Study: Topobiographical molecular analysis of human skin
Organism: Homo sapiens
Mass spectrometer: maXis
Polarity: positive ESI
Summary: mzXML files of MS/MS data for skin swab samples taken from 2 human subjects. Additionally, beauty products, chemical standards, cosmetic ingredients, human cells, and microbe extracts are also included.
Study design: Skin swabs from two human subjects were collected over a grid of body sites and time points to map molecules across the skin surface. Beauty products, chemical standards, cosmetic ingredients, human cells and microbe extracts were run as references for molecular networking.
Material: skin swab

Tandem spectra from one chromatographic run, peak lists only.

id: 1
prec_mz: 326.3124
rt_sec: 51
productMz: [95.084, 103.073, 109.107, 111.118, 113.134, 127.112, 164.895, 187.162, 249.257, 267.267, 268.273, 285.278, 286.282, 303.289]
ab: [19, 8, 8, 9, 12, 8, 8, 11, 9, 22, 12, 100, 31, 17]

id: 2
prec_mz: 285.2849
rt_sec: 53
productMz: [97.064, 101.062, 103.076, 117.089, 121.102, 139.109, 153.129, 167.139, 191.166, 215.202, 229.216, 261.912, 265.251, 283.267]
ab: [79, 79, 100, 64, 66, 62, 52, 78, 74, 76, 55, 62, 74, 59]

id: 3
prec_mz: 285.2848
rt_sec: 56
productMz: [103.075, 111.081, 111.115, 117.093, 121.084, 121.103, 139.117, 153.129, 173.153, 201.190, 206.192, 209.187, 215.197, 261.242]
ab: [100, 31, 54, 38, 32, 49, 58, 31, 78, 55, 32, 54, 39, 38]

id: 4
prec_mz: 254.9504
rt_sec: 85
productMz: [103.079, 125.096, 135.115, 136.011, 149.128, 173.150, 187.165, 236.939, 237.228, 237.941, 253.136]
ab: [71, 89, 100, 54, 63, 71, 91, 86, 57, 57, 66]

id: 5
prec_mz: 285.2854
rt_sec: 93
productMz: [93.070, 103.074, 111.118, 125.094, 135.115, 149.134, 156.182, 157.117, 178.166, 181.152, 187.165, 201.181, 232.068, 249.252]
ab: [71, 66, 37, 100, 37, 59, 39, 63, 36, 61, 37, 42, 37, 44]

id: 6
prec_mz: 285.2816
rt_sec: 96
productMz: [97.065, 97.099, 117.092, 126.101, 139.110, 139.150, 143.103, 145.118, 149.135, 177.148, 177.166, 201.188, 265.251, 282.284]
ab: [36, 33, 41, 38, 100, 33, 38, 41, 67, 35, 35, 55, 61, 43]

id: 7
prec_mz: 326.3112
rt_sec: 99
productMz: [103.073, 109.101, 123.118, 157.125, 165.167, 173.149, 191.173, 265.259, 267.266, 268.270, 285.278, 286.283, 296.337, 303.286]
ab: [8, 7, 10, 8, 6, 6, 6, 6, 30, 9, 100, 21, 6, 17]

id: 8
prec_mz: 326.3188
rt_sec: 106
productMz: [97.064, 97.101, 109.102, 123.115, 151.147, 199.173, 215.201, 267.266, 268.274, 283.267, 285.278, 286.280, 287.278, 303.288]
ab: [6, 9, 6, 6, 6, 7, 12, 22, 7, 6, 100, 15, 6, 44]

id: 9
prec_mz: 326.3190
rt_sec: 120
productMz: [113.124, 123.113, 125.127, 139.112, 149.981, 187.170, 205.185, 222.966, 267.270, 285.277, 286.279, 287.282, 303.285, 304.282]
ab: [9, 6, 7, 7, 7, 6, 7, 8, 10, 100, 14, 12, 21, 11]

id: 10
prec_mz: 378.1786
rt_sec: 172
productMz: [116.962, 132.958, 142.960, 147.009, 172.016, 190.030, 191.034, 208.039, 217.050, 233.067, 235.063, 236.065, 334.144, 335.148]
ab: [22, 21, 20, 18, 14, 17, 20, 15, 82, 15, 100, 17, 94, 23]

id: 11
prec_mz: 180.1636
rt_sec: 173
productMz: [101.094, 107.070, 119.054, 125.034, 126.043, 128.060, 129.023, 141.068, 145.017, 154.074, 163.028, 163.132, 164.136, 175.064]
ab: [11, 74, 11, 7, 22, 11, 9, 11, 8, 52, 18, 100, 9, 14]

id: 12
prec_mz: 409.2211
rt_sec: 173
productMz: [111.009, 113.026, 129.023, 131.036, 147.031, 149.047, 167.062, 175.063, 185.113, 219.088, 247.085, 248.088, 265.095, 363.204]
ab: [13, 11, 12, 17, 9, 9, 20, 9, 8, 9, 100, 20, 65, 13]

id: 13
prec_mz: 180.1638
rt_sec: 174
productMz: [101.094, 107.070, 108.072, 126.044, 128.056, 129.023, 145.123, 153.071, 154.074, 157.053, 163.026, 163.133, 164.135, 175.063]
ab: [7, 100, 11, 8, 12, 12, 9, 10, 53, 8, 21, 82, 13, 8]

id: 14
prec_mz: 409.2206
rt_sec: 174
productMz: [113.027, 131.038, 149.048, 157.053, 175.063, 182.116, 185.113, 193.075, 247.085, 248.087, 255.082, 259.066, 265.096, 363.208]
ab: [13, 16, 12, 12, 10, 12, 12, 13, 100, 24, 13, 8, 55, 25]

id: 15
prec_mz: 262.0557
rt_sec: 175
productMz: [113.027, 118.945, 126.980, 131.039, 155.994, 175.982, 182.076, 182.105, 183.109, 193.070, 205.981, 217.050, 219.026, 235.060]
ab: [9, 9, 9, 11, 8, 11, 12, 100, 10, 9, 16, 12, 11, 18]

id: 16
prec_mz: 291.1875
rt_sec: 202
productMz: [101.059, 111.044, 112.048, 129.055, 129.076, 130.058, 131.055, 165.092, 183.104, 201.111, 202.116, 207.012, 238.097, 273.168]
ab: [12, 21, 4, 21, 5, 6, 5, 8, 20, 100, 18, 5, 5, 10]

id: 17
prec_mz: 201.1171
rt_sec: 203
productMz: [96.962, 101.059, 102.066, 109.099, 111.044, 129.054, 129.952, 130.059, 147.066, 148.069, 155.105, 158.969, 169.072, 183.101]
ab: [5, 55, 5, 5, 100, 82, 6, 18, 6, 5, 15, 9, 6, 12]

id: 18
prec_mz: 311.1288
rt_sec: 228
productMz: [105.034, 160.990, 161.990, 163.047, 178.999, 197.011, 214.070, 215.020, 223.079, 225.083, 232.083, 233.089, 251.062, 283.073]
ab: [15, 10, 11, 7, 21, 19, 12, 10, 100, 7, 46, 9, 9, 12]

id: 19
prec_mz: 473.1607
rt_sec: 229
productMz: [123.081, 160.988, 179.002, 197.012, 215.018, 217.922, 220.991, 279.054, 280.060, 296.053, 297.063, 298.070, 315.074, 364.105]
ab: [8, 34, 32, 30, 34, 7, 7, 58, 11, 7, 100, 19, 21, 8]

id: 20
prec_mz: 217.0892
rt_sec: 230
productMz: [105.028, 130.025, 178.999, 186.992, 215.091]
ab: [73, 61, 100, 64, 67]

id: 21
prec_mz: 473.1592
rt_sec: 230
productMz: [160.990, 161.992, 179.001, 195.100, 197.011, 215.021, 269.065, 279.054, 297.063, 298.068, 299.068, 303.070, 316.076, 328.081]
ab: [18, 9, 33, 9, 37, 24, 9, 69, 100, 23, 10, 9, 9, 9]

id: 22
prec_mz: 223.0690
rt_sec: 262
productMz: [117.982, 132.004, 133.013, 153.003, 158.034, 169.035, 178.998, 187.092, 191.004, 196.971, 198.139, 206.026, 207.031, 209.015]
ab: [19, 19, 22, 19, 19, 23, 19, 21, 47, 19, 20, 20, 100, 32]

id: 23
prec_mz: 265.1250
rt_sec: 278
productMz: [97.101, 109.101, 121.066, 156.053, 159.031, 167.000, 176.969, 193.059, 201.114, 213.080, 221.035, 229.089, 257.070]
ab: [46, 46, 63, 49, 37, 51, 51, 56, 56, 46, 49, 100, 76]

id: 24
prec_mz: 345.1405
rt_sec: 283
productMz: [105.033, 148.987, 163.071, 164.082, 206.135, 240.234, 243.139, 259.082, 268.899, 299.079]
ab: [79, 50, 100, 53, 53, 71, 53, 50, 50, 63]

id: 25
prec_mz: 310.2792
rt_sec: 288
productMz: [153.053, 159.000, 181.050, 209.115, 211.126, 221.893]
ab: [83, 100, 83, 78, 83, 87]

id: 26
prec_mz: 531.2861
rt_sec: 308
productMz: [107.085, 119.085, 120.090, 133.064, 199.107, 217.127, 236.157, 243.098, 263.128, 264.128, 279.116, 307.119, 397.201, 411.186]
ab: [5, 100, 7, 25, 7, 5, 6, 8, 26, 5, 5, 11, 13, 6]

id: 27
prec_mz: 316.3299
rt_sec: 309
productMz: [92.056, 105.034, 106.084, 108.092, 149.055, 169.057, 300.252]
ab: [44, 100, 56, 42, 67, 47, 42]

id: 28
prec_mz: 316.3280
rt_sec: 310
productMz: [95.081, 105.032, 106.088, 149.058, 203.934, 204.906, 215.852, 229.083, 231.825, 236.080, 262.224, 266.112, 289.928, 309.213]
ab: [31, 36, 57, 100, 39, 31, 31, 41, 31, 36, 31, 34, 36, 41]

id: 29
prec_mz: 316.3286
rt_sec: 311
productMz: [106.035, 106.085, 117.001, 149.059, 150.060, 187.154, 213.048, 219.969, 276.786, 280.780, 294.905, 296.868, 314.197]
ab: [54, 100, 49, 70, 88, 47, 54, 44, 47, 47, 47, 44, 47]

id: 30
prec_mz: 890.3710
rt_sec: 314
productMz: [105.032, 177.092, 185.009, 209.048, 239.059, 275.078, 343.078, 345.099, 361.091, 379.109, 380.106, 417.186, 496.145, 497.149]
ab: [15, 19, 15, 13, 14, 16, 13, 20, 34, 20, 15, 14, 100, 18]
